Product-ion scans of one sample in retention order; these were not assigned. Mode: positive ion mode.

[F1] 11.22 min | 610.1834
73.012	4
147.042	7
149.018	12
150.021	4
200.932	6
221.068	24
223.065	4
225.029	6
226.931	4
239.078	41
240.081	8
266.982	12
267.987	4
281.036	4
283.036	5
284.998	31
285.996	8
299.049	28
299.291	4
300.048	7
301.045	4
303.007	6
344.967	9
355.060	100
356.060	30
357.057	7
358.063	7
373.071	4
400.980	8
415.033	8
417.029	5
418.987	16
420.996	5
577.124	4
607.440	5
610.175	4

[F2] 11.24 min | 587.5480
90.943	1
142.909	1
158.942	1
585.526	1
587.547	100

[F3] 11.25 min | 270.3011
83.051	4
85.067	4
97.069	5
111.086	4
186.200	36
187.204	4
226.233	32
270.301	100

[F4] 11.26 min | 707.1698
223.045	5
283.037	4
284.993	3
285.993	3
286.996	4
299.048	6
299.074	5
301.052	4
342.003	4
355.066	4
356.064	4
357.056	13
360.023	6
361.019	4
469.121	3
495.265	5
504.198	3
551.319	6
607.392	9
637.147	4
663.455	6
664.463	3
705.486	5
705.666	4
707.173	100

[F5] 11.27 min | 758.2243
147.040	14
149.020	27
167.032	29
221.066	20
222.066	5
223.046	6
225.026	23
226.026	6
239.078	34
240.079	10
281.038	37
282.038	10
283.035	7
284.995	9
299.049	100
300.050	30
301.047	13
326.953	6
341.008	21
342.008	5
344.964	12
355.060	32
356.058	13
357.058	9
359.018	55
360.019	22
361.016	10
415.030	41
416.030	18
417.028	9
429.081	34
430.082	13
431.083	8
503.104	25
504.105	14
505.102	7

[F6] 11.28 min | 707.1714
158.940	3
283.035	4
286.004	3
299.056	4
343.004	3
355.059	3
356.059	5
357.054	3
431.072	3
437.184	4
495.283	6
551.331	6
607.392	9
663.443	3
664.455	4
705.147	4
707.170	100

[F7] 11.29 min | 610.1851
147.040	11
149.020	13
167.034	7
221.066	28
223.044	13
225.023	7
239.078	47
240.081	8
266.979	16
281.036	7
281.281	9
282.265	50
283.265	9
284.996	34
285.996	18
286.995	7
299.048	29
299.298	17
300.048	9
301.046	12
303.006	8
309.317	10
310.299	35
327.327	30
355.060	100
356.061	30
357.056	14
373.064	7
400.980	17
415.031	19
418.989	10
565.566	16
566.559	8
607.433	9
607.611	9
608.444	7

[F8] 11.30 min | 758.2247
73.010	5
147.040	14
149.020	28
167.032	29
207.014	7
221.066	20
225.025	23
239.078	39
240.080	8
281.037	34
282.039	9
283.034	6
284.996	10
295.091	5
299.049	100
300.050	26
301.048	14
341.007	20
342.010	7
344.967	11
355.060	36
356.061	14
357.060	8
359.020	53
360.020	18
361.018	11
415.029	36
416.031	14
417.029	9
429.083	33
430.083	13
431.082	7
503.104	27
504.104	14
505.106	8
758.221	5

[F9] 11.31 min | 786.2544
167.035	5
226.934	9
299.050	8
355.068	10
581.112	8
587.546	38
648.171	6
782.197	6
783.191	100
784.188	36
784.637	5

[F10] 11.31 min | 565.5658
158.937	3
226.933	5
281.280	16
282.266	92
283.269	21
299.293	20
300.295	5
309.314	17
310.299	100
311.301	22
327.326	27
328.329	5
565.566	12

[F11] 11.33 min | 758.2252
73.011	8
147.040	11
149.020	27
167.032	28
207.013	5
221.066	18
225.025	25
226.026	5
239.079	40
240.080	7
281.038	39
282.039	10
283.036	4
284.997	7
295.090	5
299.049	100
300.049	27
301.047	14
341.007	21
342.007	7
344.966	13
355.060	36
356.062	13
357.057	8
359.019	56
360.020	20
361.018	13
415.030	35
416.030	15
417.028	10
429.083	30
430.084	12
431.082	7
503.104	23
504.105	11
505.102	6

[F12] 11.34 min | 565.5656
226.932	4
281.282	21
282.266	100
283.268	14
284.274	3
299.293	20
300.294	3
309.315	18
310.298	95
311.303	24
327.327	25
328.331	4
565.566	8

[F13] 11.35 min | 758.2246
73.010	6
147.040	14
149.020	27
167.032	27
207.013	6
221.067	18
222.067	5
225.025	24
226.028	5
239.078	39
240.079	7
281.037	36
282.038	8
283.034	6
284.996	7
299.049	100
300.050	26
301.047	13
341.007	21
342.009	7
344.966	12
355.061	34
356.062	13
357.059	7
359.019	56
360.020	16
361.018	12
415.030	31
416.030	14
417.029	9
429.083	29
430.084	12
431.080	7
503.103	21
504.106	10
505.103	9

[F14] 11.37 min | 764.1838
147.040	7
149.021	12
167.032	14
221.067	8
222.067	6
225.025	11
226.026	6
227.021	6
239.078	18
240.079	8
241.077	8
281.037	12
282.038	7
283.036	13
299.049	28
300.049	25
301.047	30
302.047	13
343.007	9
355.061	6
356.063	7
357.058	14
358.059	9
359.020	17
360.021	13
361.018	15
362.017	14
416.032	6
417.028	16
418.031	8
430.085	6
431.080	10
432.081	10
505.103	8
506.103	9
764.180	100

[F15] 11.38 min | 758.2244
73.011	7
147.040	13
149.020	29
167.032	27
207.012	6
221.066	17
225.025	26
226.025	5
239.078	35
240.079	8
281.038	35
282.038	11
283.034	5
284.997	10
299.049	100
300.049	26
301.047	16
341.008	20
342.006	7
343.006	5
344.966	13
355.060	33
356.060	15
357.058	7
359.019	56
360.019	18
361.017	12
415.030	33
416.029	14
417.028	9
429.082	26
430.085	11
431.082	6
503.104	19
504.105	9
505.102	6

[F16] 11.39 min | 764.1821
149.019	13
167.032	12
221.066	8
222.068	6
225.025	15
226.026	7
227.020	8
239.079	13
240.080	9
241.076	9
281.036	10
282.039	9
283.036	10
299.049	36
300.049	25
301.048	36
302.048	15
343.006	7
355.061	8
356.060	8
357.059	11
358.059	8
359.021	14
360.019	13
361.017	19
362.018	13
416.031	10
417.030	13
418.030	9
430.084	7
431.081	9
432.080	7
505.101	10
506.102	11
507.101	7
764.181	100

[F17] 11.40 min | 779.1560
284.995	4
285.025	5
299.049	5
355.066	8
468.103	4
469.093	5
541.125	6
559.130	5
647.005	4
708.163	4
709.167	8
779.154	100

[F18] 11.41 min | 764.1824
149.019	12
167.032	13
221.066	8
222.067	7
225.026	12
226.026	6
239.078	16
240.080	10
241.076	9
281.040	14
282.039	11
283.034	13
299.050	32
300.049	28
301.048	29
302.048	14
343.006	11
355.059	10
356.061	8
357.058	14
358.060	8
359.019	14
360.019	15
361.018	18
362.016	10
415.026	6
416.028	7
417.029	10
418.025	12
430.082	7
431.081	15
432.084	11
505.104	10
506.103	11
507.101	7
764.181	100

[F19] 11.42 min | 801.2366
147.039	6
149.020	26
167.033	27
221.065	15
222.068	9
223.047	5
225.024	22
239.077	27
240.078	7
241.076	6
281.037	36
282.035	9
283.033	7
285.001	8
299.049	100
300.050	22
301.047	14
341.011	12
342.007	5
344.966	13
355.060	32
356.059	6
359.019	52
360.023	15
361.019	10
415.031	21
416.031	11
417.025	7
429.084	30
430.079	9
467.097	5
503.101	20
504.105	8
541.118	7
798.372	9
799.369	8

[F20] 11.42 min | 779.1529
158.941	4
226.935	5
285.025	8
299.053	5
355.057	8
356.069	4
468.101	4
542.119	5
647.158	4
708.175	9
709.171	4
779.152	100

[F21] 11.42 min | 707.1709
106.933	2
226.930	4
281.040	2
300.044	3
431.081	2
437.190	3
453.215	7
496.264	3
579.359	3
693.630	2
704.488	2
705.485	4
707.169	100

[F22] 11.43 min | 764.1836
147.039	13
149.020	21
150.021	10
167.031	20
168.034	10
221.067	13
225.025	18
226.024	17
227.023	15
239.077	20
240.079	15
241.077	18
281.037	17
282.038	16
283.037	18
299.049	54
300.050	36
301.047	63
302.047	19
355.062	13
356.060	14
357.058	22
358.059	12
359.021	22
360.019	30
361.016	33
362.016	17
415.032	10
416.030	13
417.030	22
418.032	16
430.083	12
431.080	16
432.084	14
506.101	17
764.183	100

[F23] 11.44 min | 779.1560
158.941	13
285.027	13
355.062	18
356.060	11
359.024	8
360.015	7
430.077	6
542.120	6
543.107	7
708.170	9
709.177	7
710.171	7
777.618	5
779.158	100

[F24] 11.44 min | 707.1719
212.003	3
226.939	7
284.996	3
300.045	3
341.008	3
355.063	4
357.056	3
359.016	3
431.086	2
436.282	3
437.187	4
455.237	3
551.323	4
607.396	6
636.132	3
663.461	4
705.495	8
707.172	100

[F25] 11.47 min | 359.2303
90.943	12
177.065	6
359.232	100

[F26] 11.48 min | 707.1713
225.056	3
299.057	7
327.059	5
355.075	3
360.021	3
361.011	4
453.214	3
495.258	5
551.326	4
579.371	2
607.392	6
608.395	3
705.132	3
705.511	5
707.171	100

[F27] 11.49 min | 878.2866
237.062	100
238.064	19
239.059	12
311.086	6

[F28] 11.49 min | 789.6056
237.061	7
299.047	3
300.048	2
341.004	1
355.056	2
387.265	1
588.568	1
662.521	2
703.531	1
745.612	2
746.623	3
747.609	1
786.208	1
789.603	100

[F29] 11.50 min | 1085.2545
299.041	4
373.063	7
447.086	13
448.086	7
449.084	3
467.099	11
468.097	6
469.095	3
521.107	45
522.108	16
523.110	9
524.100	3
541.120	50
542.118	21
543.120	13
595.127	13
596.131	7
615.142	14
616.136	8
617.137	7
618.140	5
689.157	4
690.159	4
1017.268	100
1018.268	94
1019.268	87
1020.265	47
1021.268	22
1022.261	6

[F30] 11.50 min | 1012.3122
73.010	4
149.020	5
167.032	5
223.045	12
225.026	5
237.063	67
238.063	12
239.077	11
281.036	14
284.996	14
297.069	7
298.071	5
299.049	41
300.050	9
301.047	7
311.084	4
341.009	13
355.061	100
356.061	36
357.059	17
358.058	5
359.020	41
360.018	13
361.018	6
371.092	51
372.092	18
373.081	11
415.032	6
429.083	34
430.082	15
431.081	11
445.115	17
446.114	9
503.104	9
504.108	5
505.100	3

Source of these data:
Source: Rivulariaceae (cyanobacteria)
Mass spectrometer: maXis
Method: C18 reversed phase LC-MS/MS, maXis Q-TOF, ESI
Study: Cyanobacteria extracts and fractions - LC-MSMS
